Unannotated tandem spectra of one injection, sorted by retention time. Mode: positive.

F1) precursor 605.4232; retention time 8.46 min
{605.4233, 1.00}

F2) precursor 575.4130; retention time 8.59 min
{297.2393, 0.05; 575.4128, 1.00}

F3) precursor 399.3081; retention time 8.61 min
{283.2631, 0.04; 311.2947, 1.00; 312.2986, 0.18; 399.3083, 0.95}

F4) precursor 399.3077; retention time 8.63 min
{283.2622, 0.05; 311.2944, 0.74; 312.2991, 0.13; 399.3073, 1.00}

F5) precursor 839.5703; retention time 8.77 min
{839.5707, 1.00}

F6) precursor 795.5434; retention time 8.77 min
{425.2181, 0.03; 795.5430, 1.00}

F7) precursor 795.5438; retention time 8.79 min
{133.0846, 0.02; 795.5434, 1.00}

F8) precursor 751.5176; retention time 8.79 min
{383.1877, 0.01; 751.5171, 1.00}

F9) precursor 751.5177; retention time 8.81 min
{751.5174, 1.00}

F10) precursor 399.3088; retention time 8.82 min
{283.2580, 0.04; 311.2931, 0.10; 312.2962, 0.04; 399.3087, 1.00}

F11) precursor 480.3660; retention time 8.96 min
{133.0879, 0.07; 177.1134, 0.09; 195.1225, 0.04; 283.1779, 0.07; 480.3666, 1.00}

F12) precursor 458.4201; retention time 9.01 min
{339.3256, 1.00; 340.3286, 0.27; 341.3282, 0.04; 458.4193, 0.11}

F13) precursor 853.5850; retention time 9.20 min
{853.5826, 1.00}

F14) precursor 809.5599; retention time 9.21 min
{184.0745, 0.02; 809.5585, 1.00}

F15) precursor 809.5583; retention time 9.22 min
{809.5582, 1.00}

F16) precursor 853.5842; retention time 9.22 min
{853.5828, 1.00}

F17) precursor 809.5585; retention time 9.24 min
{809.5585, 1.00}

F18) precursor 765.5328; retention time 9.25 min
{471.2419, 0.01; 765.5327, 1.00}

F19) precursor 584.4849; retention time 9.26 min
{199.1329, 0.78; 200.1366, 0.10; 311.2953, 1.00; 312.2962, 0.26; 313.3027, 0.05; 371.2233, 0.06; 584.4865, 0.33}

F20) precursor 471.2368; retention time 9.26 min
{142.9387, 0.18; 391.2784, 0.05; 471.2363, 1.00}

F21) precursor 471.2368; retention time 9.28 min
{142.9383, 0.20; 391.2820, 0.05; 392.2826, 0.04; 471.2347, 1.00}

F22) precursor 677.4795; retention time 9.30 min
{677.4803, 1.00}

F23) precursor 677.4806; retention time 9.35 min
{677.4794, 1.00; 677.6821, 0.01}

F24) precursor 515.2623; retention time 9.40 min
{142.9388, 0.12; 395.3112, 0.04; 396.3149, 0.04; 411.3004, 0.03; 435.2976, 0.08; 515.2622, 1.00}

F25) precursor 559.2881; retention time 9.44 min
{142.9380, 0.05; 439.3409, 0.10; 440.3426, 0.05; 559.2875, 1.00}

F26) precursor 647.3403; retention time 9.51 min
{527.3891, 0.06; 528.3957, 0.01; 567.3846, 0.01; 647.3402, 1.00}

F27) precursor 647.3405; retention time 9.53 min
{133.0876, 0.01; 527.3901, 0.05; 528.3969, 0.02; 647.3406, 1.00}

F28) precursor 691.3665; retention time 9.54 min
{133.0853, 0.01; 571.4152, 0.05; 572.4337, 0.02; 691.3661, 1.00}

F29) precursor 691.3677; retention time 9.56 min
{571.4136, 0.04; 691.3679, 1.00}

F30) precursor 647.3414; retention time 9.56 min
{527.3914, 0.05; 647.3401, 1.00}

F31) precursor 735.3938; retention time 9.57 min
{184.0738, 0.08; 369.2986, 0.06; 379.2847, 0.04; 735.3926, 1.00}

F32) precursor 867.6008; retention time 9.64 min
{867.4774, 0.03; 867.6019, 1.00}

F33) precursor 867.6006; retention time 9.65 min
{867.5988, 1.00}

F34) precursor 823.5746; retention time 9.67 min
{823.5737, 1.00}

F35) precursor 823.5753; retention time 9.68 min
{823.5744, 1.00}

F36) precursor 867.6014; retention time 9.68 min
{867.5107, 0.04; 867.6014, 1.00}

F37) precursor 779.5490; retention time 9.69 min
{184.0743, 0.09; 779.5488, 1.00}

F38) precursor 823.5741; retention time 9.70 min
{133.0868, 0.01; 823.5740, 1.00}

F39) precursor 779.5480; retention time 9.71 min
{184.0729, 0.04; 779.5472, 1.00}

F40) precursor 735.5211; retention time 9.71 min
{184.0724, 0.05; 733.4893, 0.03; 735.5215, 1.00}

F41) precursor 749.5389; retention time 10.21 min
{749.5385, 1.00}

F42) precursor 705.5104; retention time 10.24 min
{184.0754, 0.03; 307.2659, 0.03; 309.2784, 0.10; 310.2790, 0.03; 321.2412, 0.04; 323.2596, 0.02; 703.4692, 0.03; 705.5099, 1.00}

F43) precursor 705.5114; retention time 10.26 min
{184.0735, 0.03; 307.2622, 0.03; 309.2788, 0.07; 310.2794, 0.04; 321.2474, 0.03; 705.5113, 1.00}

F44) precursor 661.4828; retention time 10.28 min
{661.3520, 0.03; 661.4855, 1.00}

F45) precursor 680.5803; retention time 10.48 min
{283.2639, 1.00; 284.2668, 0.14; 285.2705, 0.05; 295.2211, 0.05; 307.2665, 0.06; 311.2920, 0.13; 323.2564, 0.48; 324.2618, 0.14; 680.5782, 0.49}

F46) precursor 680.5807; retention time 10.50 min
{169.1556, 0.05; 279.2289, 0.05; 283.2645, 1.00; 284.2680, 0.20; 307.2613, 0.10; 309.2796, 0.09; 311.2984, 0.10; 323.2575, 0.42; 324.2586, 0.13; 680.5790, 0.44}

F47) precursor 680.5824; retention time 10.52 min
{283.2637, 1.00; 284.2668, 0.23; 297.2527, 0.05; 307.2704, 0.07; 311.2946, 0.12; 323.2571, 0.68; 324.2602, 0.24; 325.2730, 0.12; 680.5807, 0.44}

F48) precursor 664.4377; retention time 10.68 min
{166.0906, 0.06; 664.4370, 1.00}

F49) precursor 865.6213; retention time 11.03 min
{865.6217, 1.00}

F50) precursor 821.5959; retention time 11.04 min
{821.5944, 1.00}

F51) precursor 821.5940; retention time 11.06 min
{821.5938, 1.00}

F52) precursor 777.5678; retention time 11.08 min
{133.0877, 0.02; 184.0744, 0.03; 777.5692, 1.00}

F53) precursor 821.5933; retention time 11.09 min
{820.5937, 0.05; 821.5963, 1.00}

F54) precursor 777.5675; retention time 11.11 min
{775.5683, 0.02; 777.5675, 1.00}

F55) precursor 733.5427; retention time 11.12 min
{731.5168, 0.02; 733.5425, 1.00}

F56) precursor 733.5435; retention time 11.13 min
{184.0772, 0.02; 731.5307, 0.01; 733.5433, 1.00}

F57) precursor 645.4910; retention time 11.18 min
{644.4753, 0.01; 645.4910, 1.00}

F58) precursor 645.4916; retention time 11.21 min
{643.4662, 0.01; 645.4913, 1.00}

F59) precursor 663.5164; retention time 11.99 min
{281.2480, 0.04; 283.2648, 1.00; 284.2673, 0.11; 309.2791, 0.93; 310.2836, 0.07; 311.2937, 0.10; 663.5182, 0.09}

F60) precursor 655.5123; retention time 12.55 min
{283.2627, 0.32; 284.2669, 0.06; 297.2793, 0.08; 298.2824, 0.04; 309.2819, 0.04; 311.2952, 0.06; 652.5016, 0.04; 653.5307, 0.04; 655.5121, 1.00}

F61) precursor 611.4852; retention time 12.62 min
{283.2592, 0.07; 311.2986, 0.04; 611.4844, 1.00}

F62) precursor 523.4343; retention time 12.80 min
{522.5976, 0.48; 523.4333, 1.00; 523.6023, 0.20}

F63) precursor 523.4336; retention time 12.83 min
{298.3495, 0.04; 523.4338, 1.00}

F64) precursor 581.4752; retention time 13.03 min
{581.4753, 1.00}

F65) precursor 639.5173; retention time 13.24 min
{283.2652, 0.30; 311.2957, 0.33; 312.2963, 0.11; 636.5049, 0.05; 637.4825, 0.09; 637.5286, 0.08; 639.5162, 1.00}

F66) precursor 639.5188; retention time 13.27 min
{283.2647, 0.17; 284.2664, 0.08; 311.2969, 0.17; 636.4902, 0.05; 639.5201, 1.00}

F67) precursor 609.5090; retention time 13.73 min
{307.2693, 0.05; 607.5325, 0.08; 609.5091, 1.00}

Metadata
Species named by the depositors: Homo sapiens
Instrument: maXis
Preparation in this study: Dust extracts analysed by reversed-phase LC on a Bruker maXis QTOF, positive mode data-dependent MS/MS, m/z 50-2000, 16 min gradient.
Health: no asthma
Material: child mattress dust
Study: Mattress Dust
Tags: asthma
MassIVE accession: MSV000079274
